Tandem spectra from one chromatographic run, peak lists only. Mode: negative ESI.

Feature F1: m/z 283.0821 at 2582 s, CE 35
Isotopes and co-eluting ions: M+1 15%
267.1439=8
122.9500=100

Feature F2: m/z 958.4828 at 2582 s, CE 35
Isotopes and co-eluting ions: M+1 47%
941.4830=43
940.3967=100
924.5721=7
923.4908=10
914.5251=9
906.6737=4
896.4348=11
844.4974=4
529.1239=5
511.3039=20
467.2309=8

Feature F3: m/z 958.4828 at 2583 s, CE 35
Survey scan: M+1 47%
942.5174=39
941.5276=100
940.7065=52
925.5034=6
924.5128=22
915.5456=9
897.4700=16
896.4214=5
844.3403=7
547.1514=4
512.2994=8
511.0949=9
468.2963=7
467.3729=10

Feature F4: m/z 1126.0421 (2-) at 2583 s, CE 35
1108.2322=100
1104.3821=5
1102.4568=5
1095.5625=9
1086.1528=8
1036.8176=10
1028.1111=7
1027.4661=7
1019.1874=6
1018.5088=8
1005.7166=4

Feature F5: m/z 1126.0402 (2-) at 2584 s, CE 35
1996.5227=14
1108.0098=100
1102.0637=4
1099.0220=5
1095.0421=13
1036.5828=7
1027.4822=13
1018.4790=11
1003.5328=6
996.5634=6

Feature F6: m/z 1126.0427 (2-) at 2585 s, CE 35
1108.2435=100
1102.1418=5
1099.2271=7
1095.2965=7
1086.1794=5
1036.7581=9
1027.7327=16
1018.6880=11

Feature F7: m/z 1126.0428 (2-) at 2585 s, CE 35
1111.4141=4
1107.9973=100
1104.1090=5
1102.0979=4
1098.8376=4
1095.0027=7
1093.0298=10
1086.0120=9
1036.4785=11
1027.4521=17
1018.4730=9
996.6405=4

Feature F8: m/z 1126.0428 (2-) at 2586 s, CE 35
1109.0596=24
1108.3418=100
1102.2554=4
1099.2908=6
1095.3079=8
1093.3638=5
1086.7556=4
1036.8638=9
1028.5820=4
1027.7960=11
1018.8206=11

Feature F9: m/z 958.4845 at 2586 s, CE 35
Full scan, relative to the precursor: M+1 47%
943.0571=5
942.4231=30
941.4807=100
940.7056=22
929.6318=5
925.4153=6
924.4525=13
915.5771=10
897.7520=7
529.3758=7
512.0975=9
511.3442=10
467.2095=10
438.3347=6

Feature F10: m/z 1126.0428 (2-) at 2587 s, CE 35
1109.6167=9
1108.7637=100
1102.7251=5
1095.3704=5
1086.5780=5
1037.2469=8
1028.2136=11
1019.6450=4
1018.9897=7

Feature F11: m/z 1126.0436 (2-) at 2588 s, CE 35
1108.2319=100
1102.6337=4
1101.9827=4
1099.2909=5
1095.3418=10
1092.9397=4
1037.0717=5
1036.4216=4
1028.0981=8
1027.4912=8
1018.7971=13

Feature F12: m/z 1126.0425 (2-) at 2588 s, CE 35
1107.9987=100
1102.0391=5
1098.9954=7
1095.0712=8
1092.9717=5
1085.9250=11
1036.6626=9
1027.4775=15
1018.4285=9

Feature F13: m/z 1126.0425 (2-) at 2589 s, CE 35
1109.0385=24
1108.3958=100
1104.6411=5
1102.4297=4
1099.3463=4
1095.3215=5
1093.4498=7
1037.5209=5
1036.8035=9
1027.8470=14
1018.8905=7

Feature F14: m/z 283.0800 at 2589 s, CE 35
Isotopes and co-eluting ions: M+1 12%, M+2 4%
265.1310=17
238.9180=6
174.9756=63
112.9977=100
94.9819=4
84.9971=10

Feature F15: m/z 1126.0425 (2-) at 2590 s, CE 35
1109.1816=74
1108.5461=100
1104.7301=6
1102.7659=6
1099.5978=7
1095.6639=11
1094.2874=5
1093.4930=5
1087.3013=4
1086.4467=6
1037.1558=11
1028.1936=18
1019.2561=16

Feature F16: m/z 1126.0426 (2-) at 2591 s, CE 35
1108.6553=100
1108.0204=57
1104.3860=4
1102.3774=7
1099.7836=6
1095.2366=12
1093.5894=8
1086.2310=11
1037.2036=7
1028.6718=6
1027.8215=19
1019.1604=11
1018.4117=4
996.7271=4

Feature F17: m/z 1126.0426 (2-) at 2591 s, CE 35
1109.6099=12
1108.8125=100
1096.2742=6
1095.5900=5
1093.7566=5
1086.7670=6
1037.2549=10
1028.4932=5
1027.8708=5
1019.6611=6
1018.9385=5

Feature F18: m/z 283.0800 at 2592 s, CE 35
265.1782=23
240.1261=6
239.1400=8
174.9375=68
112.9537=100
84.9346=7

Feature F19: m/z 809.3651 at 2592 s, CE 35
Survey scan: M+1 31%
792.2731=8
791.3322=22
779.3937=100
761.3740=9
749.4541=7
663.5839=5

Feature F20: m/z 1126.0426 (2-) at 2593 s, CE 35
1110.1564=8
1109.4072=100
1105.3213=6
1100.4312=4
1096.3701=10
1094.4041=6
1087.5984=6
1037.9121=10
1029.0944=6
1028.3674=6
1020.0115=9
997.9663=6

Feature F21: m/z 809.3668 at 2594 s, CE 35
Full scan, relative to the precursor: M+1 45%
799.4287=5
791.4048=28
790.7934=5
779.4393=100
761.3927=7
749.4609=9
663.4219=6
566.4126=7

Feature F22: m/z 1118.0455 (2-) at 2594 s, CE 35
1100.6339=100
1099.9851=55
1096.5121=8
1094.1831=8
1092.2046=5
1091.2407=20
1087.6042=8
1086.9175=9
1085.6251=5
1084.9786=6
1078.7610=5
1076.4736=4
829.2799=5
799.4411=4

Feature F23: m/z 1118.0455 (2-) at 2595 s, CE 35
1100.8119=7
1099.9482=100
1091.6392=6
1087.0649=6
1085.1323=10
1078.1144=8
942.2689=4

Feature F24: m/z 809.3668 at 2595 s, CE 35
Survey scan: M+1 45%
792.3775=18
791.3696=30
780.4813=58
779.3874=100
762.4962=5
761.4662=10
750.4432=8
749.4272=9
663.4328=9
566.4033=6

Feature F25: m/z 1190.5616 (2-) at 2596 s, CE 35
1172.8723=100
1172.2540=11
1168.8115=5
1164.1603=11
1163.5522=12
1160.0946=5
1154.7111=6

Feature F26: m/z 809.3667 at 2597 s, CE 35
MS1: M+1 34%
791.2945=29
779.4013=100
761.3912=5
749.4482=10
663.3929=6

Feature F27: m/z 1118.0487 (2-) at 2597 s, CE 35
1101.1282=8
1100.2765=100
1094.0786=5
1091.2825=11
1087.2870=9
1078.2729=7

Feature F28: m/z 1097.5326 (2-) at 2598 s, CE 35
1079.7271=100
1070.6584=6
1066.9913=9
1057.7866=5
1027.7078=7
1018.6561=5

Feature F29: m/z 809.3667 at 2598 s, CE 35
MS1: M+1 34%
792.4958=19
791.3721=28
780.3992=63
779.3915=100
761.3566=7
749.4694=7
663.4985=7
566.4254=9

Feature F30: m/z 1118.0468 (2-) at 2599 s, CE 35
1994.9281=4
1100.7347=100
1094.6543=6
1091.7223=9
1085.8854=9
1078.4127=5

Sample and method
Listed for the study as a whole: food metagenome, blank sample
MS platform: LTQ-FT (Thermo Fisher Scientific)
Sample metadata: food: Pork sausage Vienna; organism: food metagenome
Project: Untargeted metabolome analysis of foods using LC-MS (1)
